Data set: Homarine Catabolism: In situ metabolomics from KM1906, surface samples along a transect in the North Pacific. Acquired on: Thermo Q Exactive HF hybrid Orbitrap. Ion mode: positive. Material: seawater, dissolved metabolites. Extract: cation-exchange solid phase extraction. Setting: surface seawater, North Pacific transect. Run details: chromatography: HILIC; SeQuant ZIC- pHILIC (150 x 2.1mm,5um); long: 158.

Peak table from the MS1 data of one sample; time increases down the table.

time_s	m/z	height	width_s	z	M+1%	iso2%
428	126.053	1.6e4	7	-	-	-
429	158.081	2.6e4	49	-	-	-
429	330.264	2.1e4	69	-	-	-
429	239.128	1.9e4	10	-	-	-
429	226.211	1.7e4	13	-	-	-
429	232.114	1.7e4	19	-	-	-
429	176.092	1.5e4	21	-	-	-
430	162.985	2.5e4	9	-	-	-
431	329.280	4.3e4	117	-	-	-
431	84.058	3.6e4	94	-	-	-
431	134.097	1.9e4	13	-	-	-
432	170.118	2.4e4	4	-	-	-
432	198.149	2.4e4	19	-	-	-
432	191.128	2.3e4	17	-	-	-
432	240.919	2.2e4	16	-	-	-
433	152.071	2.7e4	19	-	-	-
433	213.094	2.6e4	32	-	-	-
433	151.112	2.5e4	18	-	-	-
433	147.081	2.3e4	63	-	-	-
433	164.067	2.3e4	23	-	-	-
433	208.170	2.0e4	15	-	-	-
433	78.956	2.0e4	17	-	-	-
433	160.023	1.9e4	20	-	-	-
433	138.055	1.8e4	26	-	-	-
434	142.080	7.4e4	13	-	-	-
434	93.045	3.1e4	126	-	-	-
434	84.058	2.6e4	29	-	-	-
434	142.004	2.1e4	19	-	-	-
434	158.096	2.1e4	27	-	-	-
434	401.888	2.0e4	5	-	-	-
434	113.079	1.7e4	7	-	-	-
435	316.285	2.5e4	10	-	-	-
436	172.097	4.1e4	62	-	-	-
436	104.969	2.8e4	24	-	-	-
436	202.180	2.2e4	7	-	-	-
436	151.097	1.9e4	10	-	-	-
436	89.060	1.5e4	6	-	-	-
436	136.076	1.5e4	4	-	-	-
437	178.986	3.6e4	45	-	-	-
437	90.917	3.3e4	18	-	-	-
